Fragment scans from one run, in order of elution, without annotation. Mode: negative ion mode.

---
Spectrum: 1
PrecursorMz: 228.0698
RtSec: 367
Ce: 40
m_z: [228.0693, 156.0112, 141.0004, 92.0494, 108.0206, 90.0763]
rel_int: [1000, 852, 251, 206, 146, 106]

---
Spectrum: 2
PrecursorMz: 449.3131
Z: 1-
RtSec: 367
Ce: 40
m_z: [301.8037, 283.2144, 387.3904, 186.1882]
rel_int: [1000, 918, 859, 780]

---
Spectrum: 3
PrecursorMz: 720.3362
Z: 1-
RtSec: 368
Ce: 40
m_z: [363.3280, 311.9759, 301.8067, 269.9151, 353.3927, 275.2709]
rel_int: [1000, 991, 785, 344, 323, 304]

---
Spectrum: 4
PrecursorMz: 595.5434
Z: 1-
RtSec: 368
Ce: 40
m_z: [59.0125, 535.5211, 297.2928, 301.7812, 353.8138, 558.4149, 308.8619, 85.0107]
rel_int: [1000, 245, 241, 210, 206, 203, 187, 186]

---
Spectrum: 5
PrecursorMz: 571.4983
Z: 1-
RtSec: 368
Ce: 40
m_z: [301.8012, 150.8620, 514.0145, 119.1137]
rel_int: [1000, 643, 634, 609]

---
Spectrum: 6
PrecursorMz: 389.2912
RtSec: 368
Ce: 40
m_z: [59.0127, 301.7823, 80.0645, 54.8988, 199.9498, 230.7977, 314.2929]
rel_int: [1000, 378, 241, 236, 231, 228, 208]

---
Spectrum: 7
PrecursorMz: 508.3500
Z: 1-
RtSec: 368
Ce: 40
m_z: [301.7960, 61.9872, 500.5053, 232.0462, 59.0127, 100.1075, 148.8450, 255.7459, 171.9087, 138.0277]
rel_int: [1000, 897, 237, 234, 225, 224, 223, 218, 210, 191]

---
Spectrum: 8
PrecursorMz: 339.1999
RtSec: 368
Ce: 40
m_z: [339.1994, 183.0107, 301.8116, 215.2523, 217.0487, 98.8746, 233.2817, 164.8223, 248.8396, 130.1232, 67.1006]
rel_int: [1000, 341, 130, 102, 70, 69, 67, 65, 63, 61, 59]

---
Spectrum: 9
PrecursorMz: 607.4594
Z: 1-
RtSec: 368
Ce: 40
m_z: [301.8023, 312.2878, 55.0106, 61.9721]
rel_int: [1000, 884, 847, 779]

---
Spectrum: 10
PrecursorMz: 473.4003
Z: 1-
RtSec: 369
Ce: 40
m_z: [473.3995, 61.9872, 301.7981, 82.0225, 62.9121, 319.7880]
rel_int: [1000, 77, 61, 55, 54, 53]

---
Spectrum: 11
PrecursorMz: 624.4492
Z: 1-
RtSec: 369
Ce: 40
m_z: [61.9870, 301.8036, 387.7586, 176.9883, 113.0098]
rel_int: [1000, 247, 118, 115, 111]

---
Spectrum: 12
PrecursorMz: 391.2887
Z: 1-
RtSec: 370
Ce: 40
m_z: [59.0126]
rel_int: [1000]

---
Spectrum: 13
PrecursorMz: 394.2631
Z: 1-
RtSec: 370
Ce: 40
m_z: [61.9872, 301.8080, 301.7689, 215.2296]
rel_int: [1000, 461, 428, 268]

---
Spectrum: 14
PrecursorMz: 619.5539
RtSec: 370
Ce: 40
m_z: [83.0240, 224.2954, 469.2784, 191.4911, 70.4656, 87.5209, 62.4350]
rel_int: [1000, 117, 112, 105, 102, 97, 94]

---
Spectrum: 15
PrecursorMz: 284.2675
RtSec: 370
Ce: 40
m_z: [284.2678, 61.9875, 187.0739, 89.9154, 74.8745, 158.0649, 101.9264, 51.9039]
rel_int: [1000, 50, 43, 42, 41, 39, 38, 38]

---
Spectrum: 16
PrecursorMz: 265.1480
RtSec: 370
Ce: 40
m_z: [96.9590, 265.1477, 147.9503, 83.0251]
rel_int: [1000, 806, 58, 46]

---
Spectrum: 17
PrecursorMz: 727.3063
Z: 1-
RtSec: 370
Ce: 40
m_z: [301.7745, 70.4212, 181.7086, 114.2606, 56.2994, 85.2130, 222.2400, 81.7649]
rel_int: [1000, 471, 453, 431, 427, 424, 415, 380]

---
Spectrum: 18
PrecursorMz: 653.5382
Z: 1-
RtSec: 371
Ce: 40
m_z: [59.0127, 301.8039, 103.9075, 218.1125]
rel_int: [1000, 322, 228, 204]

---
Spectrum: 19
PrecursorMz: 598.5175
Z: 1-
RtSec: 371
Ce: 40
m_z: [61.9871]
rel_int: [1000]

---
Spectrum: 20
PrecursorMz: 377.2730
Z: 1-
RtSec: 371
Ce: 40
m_z: [301.7869, 215.7427, 228.0548, 229.6344, 58.2890, 54.3356, 296.7394, 54.7661]
rel_int: [1000, 441, 323, 309, 294, 266, 248, 244]

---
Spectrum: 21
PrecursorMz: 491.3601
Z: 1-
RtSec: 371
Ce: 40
m_z: [301.8026, 301.7657, 331.0266, 380.9079, 438.3414]
rel_int: [1000, 638, 322, 317, 303]

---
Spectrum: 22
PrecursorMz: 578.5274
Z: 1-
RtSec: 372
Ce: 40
m_z: [301.7879, 340.6446, 68.3677, 248.6327, 138.4391]
rel_int: [1000, 844, 773, 764, 699]

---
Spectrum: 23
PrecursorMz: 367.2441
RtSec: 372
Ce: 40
m_z: [301.8119, 301.7700, 61.0012]
rel_int: [1000, 769, 350]

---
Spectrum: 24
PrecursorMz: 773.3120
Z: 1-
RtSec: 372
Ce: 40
m_z: [61.9870, 301.7997, 215.8083, 297.3496, 77.0357]
rel_int: [1000, 277, 65, 64, 57]

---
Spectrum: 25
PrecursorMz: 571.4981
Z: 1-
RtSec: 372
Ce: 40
m_z: [301.7763, 504.6776, 444.4636, 147.9272]
rel_int: [1000, 431, 369, 365]

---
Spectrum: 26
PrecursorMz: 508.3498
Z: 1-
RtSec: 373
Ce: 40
m_z: [61.9870, 301.8101, 301.7687, 366.4247, 300.2881, 66.0988, 72.9761]
rel_int: [1000, 606, 447, 262, 229, 209, 203]

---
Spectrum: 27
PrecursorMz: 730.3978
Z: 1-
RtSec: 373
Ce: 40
m_z: [68.9944, 112.9844, 301.8083, 523.2490, 569.7631, 440.9117]
rel_int: [1000, 904, 500, 179, 164, 149]

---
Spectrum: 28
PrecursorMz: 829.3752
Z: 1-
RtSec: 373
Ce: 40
m_z: [61.9871, 301.7785, 817.8557, 93.0942, 100.9425, 186.1200, 138.9513, 214.0132, 112.0960]
rel_int: [1000, 170, 99, 95, 91, 89, 85, 85, 82]

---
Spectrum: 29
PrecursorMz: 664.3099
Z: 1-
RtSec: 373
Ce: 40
m_z: [339.3273, 664.3111, 301.7938, 645.6096, 206.2010, 217.1745, 145.1895, 75.0800, 215.9753]
rel_int: [1000, 392, 297, 104, 99, 95, 88, 85, 84]

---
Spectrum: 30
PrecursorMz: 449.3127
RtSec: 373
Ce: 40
m_z: [301.7946, 353.7028, 225.7896, 352.0794, 166.8239]
rel_int: [1000, 672, 619, 609, 559]

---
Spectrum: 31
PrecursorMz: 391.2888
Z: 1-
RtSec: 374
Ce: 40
m_z: [59.0125, 301.7923, 331.2676]
rel_int: [1000, 33, 26]

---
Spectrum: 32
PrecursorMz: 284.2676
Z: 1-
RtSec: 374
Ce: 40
m_z: [284.2674, 175.8652, 182.8764, 65.9171, 174.7897, 193.9201]
rel_int: [1000, 47, 46, 42, 39, 39]

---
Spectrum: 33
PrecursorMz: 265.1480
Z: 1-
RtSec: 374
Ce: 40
m_z: [96.9589, 265.1480, 110.1423, 57.9610, 60.9680]
rel_int: [1000, 850, 69, 54, 53]

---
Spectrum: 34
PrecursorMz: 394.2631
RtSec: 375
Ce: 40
m_z: [301.7804, 61.9873, 59.0126, 57.9372, 209.0919]
rel_int: [1000, 965, 342, 244, 231]

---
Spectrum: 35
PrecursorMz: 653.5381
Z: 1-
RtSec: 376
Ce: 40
m_z: [301.7873, 59.0125, 118.8687, 86.0241]
rel_int: [1000, 996, 191, 173]

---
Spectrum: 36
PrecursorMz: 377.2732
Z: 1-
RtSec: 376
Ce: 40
m_z: [301.8073, 215.2810, 60.5670, 215.2586, 84.1978, 64.1216]
rel_int: [1000, 465, 306, 299, 296, 288]

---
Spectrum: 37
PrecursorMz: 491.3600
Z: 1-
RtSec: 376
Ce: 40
m_z: [301.7835, 303.2577, 50.9613, 96.0382]
rel_int: [1000, 280, 247, 242]

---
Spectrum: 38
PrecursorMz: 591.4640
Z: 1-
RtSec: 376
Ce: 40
m_z: [301.7814, 351.8138, 351.1436, 64.0477]
rel_int: [1000, 713, 606, 588]

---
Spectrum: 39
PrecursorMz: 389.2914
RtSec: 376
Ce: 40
m_z: [59.0126, 140.8754, 345.8158, 104.0245, 84.9022, 110.0989]
rel_int: [1000, 289, 271, 249, 239, 221]

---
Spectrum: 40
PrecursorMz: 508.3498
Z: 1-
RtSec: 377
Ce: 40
m_z: [61.9870, 301.7914, 482.1779, 187.6753, 179.4868, 62.7686, 55.6256, 68.3207]
rel_int: [1000, 676, 233, 231, 227, 220, 210, 205]

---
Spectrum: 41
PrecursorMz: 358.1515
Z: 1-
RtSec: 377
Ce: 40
m_z: [59.0127, 184.0436, 301.8031, 53.0461, 261.0311, 302.9264, 179.8275, 263.2245]
rel_int: [1000, 901, 734, 554, 546, 532, 510, 475]

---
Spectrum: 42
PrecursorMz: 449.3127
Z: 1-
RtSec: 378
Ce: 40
m_z: [301.7843, 331.9328, 104.1210, 408.9300]
rel_int: [1000, 608, 544, 533]

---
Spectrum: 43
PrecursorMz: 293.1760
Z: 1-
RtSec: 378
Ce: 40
m_z: [221.1537, 236.1048, 293.1762, 220.1466, 193.1587, 136.0885, 96.9591, 192.1157, 249.1870, 274.8804, 205.1237, 177.0924, 287.9363]
rel_int: [1000, 732, 515, 510, 448, 265, 250, 239, 148, 99, 98, 88, 60]

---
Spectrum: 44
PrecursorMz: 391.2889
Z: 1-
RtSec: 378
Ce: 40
m_z: [59.0125, 331.2689]
rel_int: [1000, 31]

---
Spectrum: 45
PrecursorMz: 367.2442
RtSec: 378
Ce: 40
m_z: [301.7843, 337.4030, 315.9023, 275.7364]
rel_int: [1000, 281, 244, 237]

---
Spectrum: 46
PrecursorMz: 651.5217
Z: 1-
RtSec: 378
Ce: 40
m_z: [59.0126, 301.7949, 164.9758, 51.0436, 341.2056, 268.0482]
rel_int: [1000, 439, 258, 253, 229, 219]

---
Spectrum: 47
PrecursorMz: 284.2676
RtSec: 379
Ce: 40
m_z: [284.2675, 61.9872, 144.8270, 53.9397, 53.9211]
rel_int: [1000, 52, 43, 39, 36]

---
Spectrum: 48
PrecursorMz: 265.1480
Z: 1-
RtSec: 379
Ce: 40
m_z: [96.9590, 265.1481, 72.0548, 132.1234]
rel_int: [1000, 912, 62, 60]

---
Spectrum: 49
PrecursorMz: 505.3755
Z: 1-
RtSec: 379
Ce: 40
m_z: [59.0125, 301.8032, 445.3564, 446.2091, 481.5166, 397.2376, 111.9715]
rel_int: [1000, 131, 87, 68, 68, 61, 58]

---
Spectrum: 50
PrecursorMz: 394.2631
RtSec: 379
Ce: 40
m_z: [61.9873, 301.7754, 97.9956, 301.8065, 142.9709]
rel_int: [1000, 249, 203, 201, 190]

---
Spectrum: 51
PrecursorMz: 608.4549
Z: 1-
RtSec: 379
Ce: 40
m_z: [301.8040, 61.9874, 592.2534, 64.9761]
rel_int: [1000, 922, 918, 726]

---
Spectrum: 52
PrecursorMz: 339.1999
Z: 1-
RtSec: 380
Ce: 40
m_z: [339.2001, 183.0112, 183.1702, 68.8876, 77.9708, 77.9216, 98.0074]
rel_int: [1000, 424, 75, 66, 65, 61, 59]

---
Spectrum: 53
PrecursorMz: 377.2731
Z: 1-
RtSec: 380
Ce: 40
m_z: [301.8073, 301.7674, 137.0700, 70.0407, 225.2179]
rel_int: [1000, 541, 417, 372, 289]

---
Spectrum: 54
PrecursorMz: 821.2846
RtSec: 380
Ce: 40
m_z: [61.9870, 301.7836, 289.8975, 308.2631]
rel_int: [1000, 557, 126, 112]

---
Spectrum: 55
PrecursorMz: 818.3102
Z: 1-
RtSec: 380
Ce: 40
m_z: [59.0126, 301.7967, 802.6028, 143.0533, 166.7986, 61.9872]
rel_int: [1000, 206, 137, 118, 117, 116]

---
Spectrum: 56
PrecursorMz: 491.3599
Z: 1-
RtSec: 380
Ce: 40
m_z: [301.8090, 215.2867, 430.9903, 205.9212, 51.3900, 69.2373, 56.2937, 84.3883, 233.4700]
rel_int: [1000, 710, 686, 658, 600, 581, 576, 565, 519]

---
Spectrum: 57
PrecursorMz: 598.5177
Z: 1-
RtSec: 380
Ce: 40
m_z: [61.9870, 301.8145, 301.7780, 564.9166, 116.1133, 128.0502]
rel_int: [1000, 144, 125, 97, 96, 94]

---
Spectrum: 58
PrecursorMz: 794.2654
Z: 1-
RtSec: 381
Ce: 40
m_z: [301.7885, 109.7649, 183.5029, 302.1440, 130.7055]
rel_int: [1000, 238, 228, 204, 197]

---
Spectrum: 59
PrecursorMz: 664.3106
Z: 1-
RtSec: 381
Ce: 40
m_z: [339.3263, 301.8039, 350.8076, 252.1047, 292.7714, 239.8386, 105.9288]
rel_int: [1000, 924, 539, 536, 535, 514, 510]

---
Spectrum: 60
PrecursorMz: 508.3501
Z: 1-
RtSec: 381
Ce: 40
m_z: [61.9871, 301.8081, 265.2721, 197.3775, 280.4754, 104.6422, 72.5350]
rel_int: [1000, 227, 175, 160, 149, 147, 136]

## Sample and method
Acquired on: Thermo Q Exactive HF hybrid Orbitrap
Sample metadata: run type: blank
Study: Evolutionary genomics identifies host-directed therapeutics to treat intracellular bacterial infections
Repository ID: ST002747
